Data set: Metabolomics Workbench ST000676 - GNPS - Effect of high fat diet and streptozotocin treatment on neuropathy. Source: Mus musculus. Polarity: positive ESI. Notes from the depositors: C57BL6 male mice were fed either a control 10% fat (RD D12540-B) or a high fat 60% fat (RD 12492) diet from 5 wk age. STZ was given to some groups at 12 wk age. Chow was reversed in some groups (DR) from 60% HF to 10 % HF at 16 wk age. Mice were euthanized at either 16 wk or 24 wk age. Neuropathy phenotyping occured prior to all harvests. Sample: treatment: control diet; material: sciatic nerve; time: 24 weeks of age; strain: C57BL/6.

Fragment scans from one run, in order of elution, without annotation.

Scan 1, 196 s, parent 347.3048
57.074(4.2)
59.064(6.6)
98.984(8.0)
254.260(3.7)
255.261(20.8)
264.085(5.4)
328.300(3.6)
329.291(100.0)
330.007(4.2)
330.022(3.6)
330.278(3.6)
330.374(4.8)
330.993(4.8)
347.304(52.1)

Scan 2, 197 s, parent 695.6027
59.062(5.2)
350.306(10.2)
351.309(100.0)
580.536(5.5)
635.494(4.0)
695.603(43.2)

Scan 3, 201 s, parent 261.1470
54.989(12.2)
98.976(100.0)
99.980(60.4)
139.999(35.0)
141.006(53.3)
158.994(8.3)
159.005(12.4)
159.031(24.6)
160.012(25.0)
160.038(59.4)
170.121(8.6)
178.046(8.8)
201.025(9.3)
220.104(19.5)

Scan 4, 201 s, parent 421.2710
59.064(14.2)
112.999(37.4)
143.088(12.5)
143.117(7.7)
169.024(100.0)
198.964(9.8)
237.115(7.2)
338.966(8.6)
339.203(24.6)
380.234(9.1)
386.329(9.1)
386.344(5.7)
402.888(9.3)
404.337(9.4)

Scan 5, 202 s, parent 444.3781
59.062(31.8)
139.111(1.4)
185.123(1.8)
310.222(3.1)
323.218(1.7)
324.231(13.6)
363.304(4.1)
384.249(2.3)
399.257(1.4)
427.236(3.9)
427.277(1.5)
427.369(5.1)
427.389(1.5)
444.379(100.0)

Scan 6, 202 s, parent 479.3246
59.062(16.6)
88.113(100.0)
89.115(23.2)
149.020(2.2)
391.293(4.1)
443.276(2.2)
479.323(74.0)

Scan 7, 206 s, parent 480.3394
59.062(2.3)
88.112(24.1)
89.115(8.2)
167.990(7.7)
308.331(18.7)
326.341(8.8)
338.201(3.4)
339.284(7.6)
406.313(2.9)
462.241(3.5)
462.297(2.8)
462.326(8.1)
463.386(4.8)
480.342(100.0)

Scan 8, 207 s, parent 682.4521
59.062(7.3)
119.088(6.8)
133.065(4.6)
237.161(3.3)
353.180(6.3)
397.200(3.1)
411.177(3.3)
531.282(15.4)
581.278(18.3)
608.263(4.1)
637.337(100.0)
665.340(24.4)
680.224(3.1)
682.452(92.8)

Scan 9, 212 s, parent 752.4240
59.064(0.9)
88.113(1.3)
152.115(0.6)
391.303(1.0)
632.054(1.2)
692.147(1.3)
735.435(1.3)
735.521(1.0)
752.425(100.0)

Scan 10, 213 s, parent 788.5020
59.063(5.1)
184.072(19.0)
397.292(4.2)
398.291(2.4)
398.312(7.1)
603.532(100.0)
634.612(2.1)
673.607(2.1)
771.557(2.8)

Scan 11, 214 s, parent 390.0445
88.113(11.2)
149.023(38.9)
223.206(100.0)
263.240(14.2)
330.252(13.6)
348.989(11.7)
349.066(32.7)
355.201(23.6)
355.248(26.5)
355.289(91.3)
373.194(14.5)
373.272(21.8)
373.295(14.5)
373.326(44.1)

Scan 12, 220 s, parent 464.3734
74.098(100.0)
86.096(4.5)
124.999(10.3)
165.091(45.9)
184.074(8.5)
223.061(6.2)
292.297(4.8)
341.023(8.8)
343.020(5.6)
423.325(9.2)
429.094(17.2)
429.375(49.1)
447.114(10.7)
447.286(49.0)

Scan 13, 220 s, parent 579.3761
184.074(2.9)
301.141(100.0)

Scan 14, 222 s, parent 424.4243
70.067(5.5)
98.099(1.6)
239.142(3.7)
239.158(1.8)
323.225(6.2)
336.328(11.1)
338.326(2.0)
338.351(5.6)
367.368(2.9)
381.384(26.0)
389.345(1.6)
407.341(7.6)
407.393(4.0)
424.422(100.0)

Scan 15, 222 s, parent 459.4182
59.064(19.1)
69.045(4.8)
69.049(7.5)
88.112(10.1)
301.143(100.0)
338.904(4.4)
399.311(4.8)
401.339(4.8)
403.226(9.6)
410.322(7.3)
441.380(2.5)
442.340(36.5)
459.419(53.7)

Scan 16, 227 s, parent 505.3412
59.063(71.3)
89.058(9.7)
115.084(13.1)
133.092(17.3)
150.023(14.9)
177.108(16.5)
328.284(19.3)
338.227(21.7)
392.288(35.9)
447.378(10.0)
470.343(23.9)
487.429(13.0)
496.879(100.0)
503.723(13.3)

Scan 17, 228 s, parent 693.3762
59.063(3.2)
301.140(6.3)
302.143(6.2)
303.145(3.3)
413.261(10.9)
414.270(20.9)
415.272(16.9)
578.521(10.2)
633.197(0.5)
633.253(0.9)
633.332(0.8)
676.492(1.5)
691.223(0.6)
693.380(100.0)

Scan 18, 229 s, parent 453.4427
59.062(36.8)
223.145(3.3)
337.237(4.0)
371.168(7.0)
371.214(5.6)
391.781(4.3)
392.985(5.8)
393.177(4.3)
413.256(17.3)
413.281(4.5)
435.338(3.0)
435.421(6.1)
436.395(4.6)
453.441(100.0)

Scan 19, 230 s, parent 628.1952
207.029(4.9)
223.064(22.9)
241.073(3.8)
266.998(15.6)
281.050(15.8)
297.080(7.4)
341.017(16.8)
355.068(82.4)
371.098(100.0)
429.087(12.8)
445.118(27.7)
593.152(9.1)
611.165(5.4)
628.195(88.8)

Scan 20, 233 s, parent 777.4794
163.111(3.3)
179.106(6.3)
217.159(3.2)
219.174(33.4)
468.211(3.7)
524.275(15.3)
592.261(5.4)
630.320(3.7)
648.328(31.6)
662.613(3.2)
686.379(4.6)
704.390(15.8)
742.454(6.2)
777.480(100.0)

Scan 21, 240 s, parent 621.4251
59.062(2.1)
184.071(14.4)
231.251(1.2)
413.266(4.7)
501.308(2.6)
526.218(5.1)
556.254(1.5)
556.266(4.2)
561.165(1.2)
561.260(2.4)
603.403(2.8)
604.337(2.5)
604.432(2.1)
621.424(100.0)

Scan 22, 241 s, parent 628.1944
207.031(4.9)
223.063(22.4)
241.073(3.4)
266.999(13.9)
281.051(13.8)
297.081(6.3)
341.018(13.0)
355.069(75.7)
371.099(100.0)
429.087(14.7)
445.120(26.4)
593.159(7.9)
611.171(6.5)
628.196(80.4)

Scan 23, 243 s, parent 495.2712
301.138(3.4)
323.348(2.4)
413.266(100.0)
477.234(2.3)
495.271(16.9)

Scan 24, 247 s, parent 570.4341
133.063(2.7)
177.090(33.7)
371.209(9.9)
413.288(1.0)
468.177(1.5)
510.197(1.4)
510.279(0.9)
535.330(1.2)
553.155(1.2)
553.311(1.4)
553.389(1.3)
553.410(1.6)
568.633(1.5)
570.436(100.0)

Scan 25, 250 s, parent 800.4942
59.063(2.4)
113.131(2.1)
149.023(8.9)
150.028(1.9)
167.032(3.2)
261.153(2.4)
279.156(1.6)
391.283(20.1)
392.290(33.7)
393.289(22.8)
409.317(2.1)
641.540(2.3)
685.609(3.0)
800.499(100.0)

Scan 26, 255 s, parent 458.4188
88.113(48.6)
315.191(4.0)
373.349(3.7)
377.321(3.2)
398.291(10.3)
398.313(4.3)
398.339(2.7)
405.376(3.8)
416.360(4.8)
423.313(4.9)
423.383(4.1)
441.318(13.9)
441.385(15.8)
458.413(100.0)

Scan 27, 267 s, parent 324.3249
86.096(2.0)
121.029(0.8)
149.022(35.4)
205.085(15.6)
223.107(1.2)
279.092(1.8)
279.159(30.4)
282.183(1.3)
289.162(0.8)
307.255(1.4)
324.325(100.0)

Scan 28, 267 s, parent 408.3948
71.087(3.2)
113.132(3.1)
149.023(100.0)
167.033(15.7)
261.146(3.7)
279.159(12.2)
391.282(80.9)
408.393(8.4)

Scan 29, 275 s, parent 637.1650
164.952(4.5)
192.964(1.9)
315.063(1.8)
328.970(1.9)
328.985(2.4)
417.076(4.2)
463.045(2.2)
479.078(4.7)
479.104(5.9)
581.101(87.5)
581.237(2.1)
581.270(1.9)
620.296(2.2)
637.167(100.0)

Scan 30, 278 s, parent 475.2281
147.020(6.1)
148.023(3.1)
165.029(2.7)
229.003(2.4)
305.037(2.7)
307.037(2.7)
335.177(3.4)
361.098(3.8)
362.096(4.3)
363.103(7.2)
417.157(10.5)
418.160(32.6)
419.164(100.0)
475.225(78.1)

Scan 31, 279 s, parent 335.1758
149.023(11.1)
159.086(3.0)
213.166(5.9)
215.151(3.8)
223.050(4.4)
243.176(9.3)
256.179(3.4)
271.203(20.2)
279.118(6.1)
281.134(3.6)
283.151(7.8)
293.178(3.7)
305.164(3.0)
335.178(100.0)

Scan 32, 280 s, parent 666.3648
335.177(2.1)
433.155(2.2)
453.123(2.3)
509.184(12.3)
565.244(9.6)
621.309(98.8)
666.366(100.0)

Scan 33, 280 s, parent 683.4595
59.063(2.5)
454.127(2.6)
455.133(3.2)
509.184(2.8)
510.190(9.5)
511.189(12.1)
566.255(4.9)
567.251(14.0)
621.312(4.4)
622.312(19.6)
623.316(100.0)
683.458(56.6)

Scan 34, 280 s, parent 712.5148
88.113(17.8)
89.114(4.2)
90.121(2.0)
621.289(1.5)
621.336(4.6)
622.283(2.3)
622.307(3.1)
623.319(2.3)
643.265(2.3)
643.299(1.6)
644.304(15.5)
668.321(1.6)
694.359(12.5)
712.514(100.0)

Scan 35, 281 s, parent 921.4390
301.141(16.7)
643.291(100.0)
921.443(77.1)

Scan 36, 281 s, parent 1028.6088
391.284(2.7)
509.183(3.3)
565.247(6.6)
621.309(100.0)
638.336(38.1)
1028.611(17.0)

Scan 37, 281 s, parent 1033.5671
413.265(33.6)
643.290(62.9)
1033.567(100.0)

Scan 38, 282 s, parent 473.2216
147.020(8.9)
147.117(2.9)
165.031(3.6)
210.992(2.6)
229.003(3.4)
305.033(4.0)
305.131(2.7)
361.096(8.8)
361.191(8.4)
417.158(100.0)
417.254(4.7)
473.220(53.7)

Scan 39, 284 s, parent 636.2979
219.169(26.3)
335.168(7.2)
349.262(7.4)
453.117(4.2)
509.179(4.5)
565.225(47.0)
619.295(24.6)
619.433(19.7)
621.309(100.0)

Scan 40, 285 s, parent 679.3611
59.063(25.4)
335.177(0.5)
453.124(0.7)
509.183(2.7)
565.249(2.4)
621.310(11.9)
677.201(3.2)
679.363(100.0)

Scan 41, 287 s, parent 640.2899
223.052(2.6)
280.118(2.9)
335.178(2.6)
336.181(4.2)
337.184(3.2)
454.126(4.9)
455.130(5.5)
509.184(3.1)
510.188(15.1)
511.191(22.4)
566.251(8.9)
567.254(25.2)
622.312(12.8)
623.315(100.0)

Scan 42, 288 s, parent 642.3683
456.134(2.0)
511.188(2.6)
512.192(8.9)
513.194(11.4)
568.255(5.5)
569.256(10.9)
624.316(9.7)
625.320(100.0)

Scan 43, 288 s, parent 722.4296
102.129(30.7)
509.185(4.5)
565.247(3.8)
621.310(66.8)
722.424(100.0)

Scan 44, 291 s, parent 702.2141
223.063(7.8)
267.000(4.6)
281.051(8.7)
297.082(5.9)
341.018(13.9)
355.070(32.5)
371.101(36.2)
429.089(25.7)
445.119(27.2)
519.139(2.3)
643.292(10.3)
644.295(20.3)
667.174(9.9)
702.210(100.0)

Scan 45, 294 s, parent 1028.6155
391.284(10.6)
509.185(3.8)
565.248(6.7)
621.308(100.0)
638.336(40.6)
1028.613(28.1)

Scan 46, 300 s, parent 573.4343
149.071(4.5)
261.128(4.4)
295.310(2.6)
366.335(23.8)
415.268(2.4)
443.364(100.0)
555.418(42.7)

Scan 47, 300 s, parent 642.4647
105.070(10.6)
385.295(5.6)
505.355(7.0)
519.333(2.7)
607.397(2.4)
625.410(100.0)

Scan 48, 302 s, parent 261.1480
59.064(13.9)
98.977(100.0)
99.978(21.7)
140.001(17.1)
141.001(4.3)
158.990(41.0)
159.038(27.4)
159.996(18.3)
160.029(22.9)
160.041(9.2)
193.138(5.0)
202.103(25.7)
261.150(70.2)

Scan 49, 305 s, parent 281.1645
121.027(3.4)
122.032(2.8)
123.035(2.5)
149.024(59.0)
150.027(81.5)
151.028(100.0)
205.086(3.4)
206.089(8.5)
207.092(18.6)
281.163(25.2)

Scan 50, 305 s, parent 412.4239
57.071(1.4)
59.063(12.8)
88.114(2.3)
100.112(0.8)
134.083(1.3)
225.097(1.1)
301.146(4.6)
338.329(7.4)
363.341(1.5)
377.397(3.0)
395.356(7.8)
395.385(35.8)
395.422(1.5)
412.427(100.0)

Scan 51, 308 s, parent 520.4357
88.113(58.5)
102.129(3.4)
130.106(2.2)
133.085(3.3)
184.074(5.2)
239.240(2.2)
377.092(6.6)
386.290(8.5)
414.264(6.9)
443.253(3.1)
502.325(3.2)
503.306(16.2)
503.353(4.9)
520.438(100.0)

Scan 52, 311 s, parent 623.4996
119.087(3.7)
313.282(1.0)
437.153(1.0)
438.123(1.0)
455.125(1.9)
494.195(2.6)
510.186(2.5)
511.192(5.9)
528.194(1.1)
550.258(2.6)
567.247(2.2)
606.315(15.6)
606.419(24.3)
623.500(100.0)

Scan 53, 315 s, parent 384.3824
62.061(11.6)
62.068(5.2)
112.116(8.6)
157.098(8.0)
302.145(44.7)
310.308(30.3)
349.335(4.5)
366.321(13.0)
366.352(5.8)
366.374(8.7)
366.397(4.7)
367.367(100.0)

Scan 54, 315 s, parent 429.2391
59.063(3.2)
85.031(0.8)
88.115(0.5)
95.091(2.0)
102.129(0.9)
297.235(1.0)
382.112(1.7)
383.329(15.4)
383.355(2.8)
384.331(1.7)
384.385(7.9)
412.382(1.8)
429.240(100.0)

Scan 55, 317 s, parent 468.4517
59.064(22.2)
89.061(2.5)
177.118(2.1)
180.169(7.1)
221.129(3.1)
283.175(14.5)
415.348(2.1)
433.396(1.1)
450.409(5.6)
450.430(3.4)
451.354(16.2)
451.412(13.7)
451.470(5.6)
468.451(100.0)

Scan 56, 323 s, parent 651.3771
159.082(11.0)
163.108(2.2)
175.015(3.2)
215.139(5.6)
231.077(5.1)
251.107(2.4)
253.123(8.2)
271.207(2.2)
301.143(1.9)
309.175(3.1)
539.256(10.9)
595.320(68.0)
634.441(7.3)
651.381(100.0)

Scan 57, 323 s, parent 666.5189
184.073(4.2)
415.179(2.7)
565.236(2.1)
590.452(3.2)
608.465(74.0)
621.344(100.0)
631.459(2.4)
649.338(3.4)
666.521(17.2)

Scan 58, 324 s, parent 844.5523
59.062(14.1)
184.072(36.9)
576.489(13.0)
659.597(100.0)
661.576(18.5)
690.636(21.3)
701.495(11.9)
724.525(21.8)
724.573(17.0)
740.503(47.8)
784.520(17.7)
784.570(13.9)
785.434(27.8)
786.606(20.2)

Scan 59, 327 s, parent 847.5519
219.174(4.2)
394.198(1.5)
552.345(8.5)
574.250(2.0)
661.609(1.3)
662.327(1.3)
662.614(13.0)
718.399(2.2)
770.510(12.1)
774.464(2.5)
787.448(1.3)
789.617(2.0)
830.537(15.6)
847.559(100.0)

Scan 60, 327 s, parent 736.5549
184.073(14.3)
311.254(2.1)
595.472(29.7)
678.504(100.0)

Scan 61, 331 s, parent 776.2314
223.063(5.2)
266.998(4.1)
281.049(13.1)
297.081(5.3)
341.017(11.5)
355.070(31.2)
371.101(35.8)
389.115(2.1)
429.085(18.8)
445.120(20.3)
503.104(14.3)
519.138(5.1)
741.191(17.4)
776.230(100.0)

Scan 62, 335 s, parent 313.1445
59.063(2.4)
91.054(66.6)
128.029(2.2)
149.022(100.0)
151.162(2.4)
170.115(2.9)
205.084(26.2)
239.067(7.2)
263.233(2.4)
281.242(6.5)
296.211(4.2)
313.145(50.0)

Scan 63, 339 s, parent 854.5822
71.062(5.6)
184.072(2.8)
577.517(74.0)
837.546(13.5)
854.576(100.0)

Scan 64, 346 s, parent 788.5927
184.072(14.8)
602.521(3.1)
603.529(28.6)
647.498(4.1)
730.538(100.0)
788.594(71.0)

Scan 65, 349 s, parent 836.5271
651.533(100.0)
695.503(17.7)
836.540(68.4)

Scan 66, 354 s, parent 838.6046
184.072(3.7)
651.533(4.7)
652.534(8.5)
653.547(100.0)
697.516(8.6)
780.555(38.9)

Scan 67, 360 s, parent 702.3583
184.073(100.0)
185.077(9.3)
282.277(7.7)
308.298(10.8)
339.288(11.1)
364.257(5.1)
419.252(3.1)
446.297(15.4)
522.522(5.0)
561.489(65.7)
604.536(6.2)
684.565(18.2)
685.560(6.4)
700.315(3.7)

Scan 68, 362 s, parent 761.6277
184.073(54.8)
185.076(5.5)
575.501(4.2)
576.508(38.3)
577.521(2.8)
604.539(5.2)
620.534(15.4)
703.574(100.0)

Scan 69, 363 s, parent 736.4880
164.011(2.0)
184.073(13.5)
282.282(0.9)
542.498(1.1)
551.513(1.6)
573.488(3.9)
577.520(1.6)
595.468(11.3)
595.512(2.4)
595.545(1.1)
693.440(5.7)
693.477(0.9)
734.165(1.2)
736.497(100.0)

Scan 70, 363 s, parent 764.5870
184.073(2.3)
337.274(15.2)
579.527(9.7)
623.502(100.0)
706.539(9.7)

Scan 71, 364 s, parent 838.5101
651.532(2.2)
652.537(3.2)
653.549(100.0)
697.520(11.5)

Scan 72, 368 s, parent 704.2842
125.001(2.3)
184.073(100.0)
185.076(13.1)
686.568(2.6)

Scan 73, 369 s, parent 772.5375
336.287(10.6)
339.289(48.8)
385.271(1.6)
434.264(4.3)
506.286(2.4)
587.541(5.6)
631.506(1.0)
754.539(1.7)
772.546(100.0)

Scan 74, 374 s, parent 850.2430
281.048(7.4)
341.017(6.4)
355.069(26.0)
371.102(22.2)
429.087(9.9)
445.119(15.2)
503.106(3.9)
577.122(3.5)
587.541(4.5)
651.532(6.0)
665.550(17.8)
732.553(14.2)
815.216(12.2)
850.251(100.0)

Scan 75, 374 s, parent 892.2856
549.449(4.3)
613.555(4.6)
614.530(4.2)
614.565(11.1)
615.568(30.4)
705.570(11.4)
705.601(6.6)
706.580(45.1)
707.589(100.0)
807.567(11.1)
834.588(7.4)
874.567(4.1)
875.586(8.1)
892.281(22.5)

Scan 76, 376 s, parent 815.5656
184.073(6.5)
628.539(2.1)
629.549(11.3)
630.553(100.0)
674.521(8.0)
732.553(7.6)
806.568(25.5)
807.570(21.8)
815.560(95.7)

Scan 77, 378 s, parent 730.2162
125.001(2.1)
184.072(100.0)
185.076(6.6)
308.295(9.9)
310.310(9.5)
532.507(3.5)
550.523(4.2)
588.497(2.7)
589.509(3.6)
711.581(4.5)
712.570(15.2)

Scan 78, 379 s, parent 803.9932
184.073(100.0)
599.521(7.5)
604.541(9.4)
617.557(8.1)
618.554(77.4)
621.484(36.6)
745.476(45.2)
782.552(9.4)
782.583(17.9)
783.574(31.6)
784.577(16.1)
785.592(7.5)
785.638(8.8)
786.548(9.1)

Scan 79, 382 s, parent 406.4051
85.103(7.5)
95.086(5.3)
96.088(10.6)
371.361(62.7)
406.410(100.0)

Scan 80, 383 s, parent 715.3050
185.074(13.2)
264.272(28.2)
265.270(15.8)
282.277(7.0)
313.280(4.9)
574.489(96.9)
575.511(59.0)
600.492(35.7)
697.590(100.0)

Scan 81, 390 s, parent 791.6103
605.549(24.3)
606.551(100.0)
650.521(22.0)

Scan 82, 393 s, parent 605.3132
117.010(5.0)
403.233(0.8)
575.299(37.0)
605.313(100.0)

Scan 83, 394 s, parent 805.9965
184.072(47.3)
185.074(2.4)
606.550(15.9)
622.488(2.2)
623.500(3.6)
690.650(2.3)
746.562(8.4)
747.569(100.0)
748.551(2.7)

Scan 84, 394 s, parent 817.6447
184.072(8.2)
631.563(11.7)
632.566(100.0)
675.528(3.3)
676.537(45.5)
758.567(4.8)
759.570(58.0)

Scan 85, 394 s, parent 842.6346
184.072(9.9)
657.574(26.6)
701.547(2.9)
784.581(100.0)

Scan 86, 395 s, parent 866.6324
184.072(9.0)
681.578(100.0)
725.545(9.7)
808.583(94.3)

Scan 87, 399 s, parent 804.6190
184.073(12.8)
605.547(27.8)
619.564(13.7)
621.482(3.4)
663.535(4.1)
745.471(2.9)
746.569(100.0)

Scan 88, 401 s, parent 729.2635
184.072(5.3)
252.267(2.7)
264.268(36.0)
265.272(12.0)
282.277(2.7)
530.531(6.5)
531.529(9.5)
548.539(30.9)
549.545(35.0)
566.543(5.1)
567.554(9.2)
710.589(42.4)
711.596(100.0)

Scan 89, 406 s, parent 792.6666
184.073(85.8)
264.267(2.9)
605.548(6.8)
606.555(11.1)
607.556(54.7)
651.534(100.0)
734.569(41.9)

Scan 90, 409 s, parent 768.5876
184.073(15.1)
627.533(37.2)
760.584(9.1)
768.581(100.0)

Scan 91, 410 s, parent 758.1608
125.000(3.8)
184.073(100.0)
185.075(4.3)
733.621(3.1)
740.592(2.1)
740.620(2.3)
755.585(2.6)
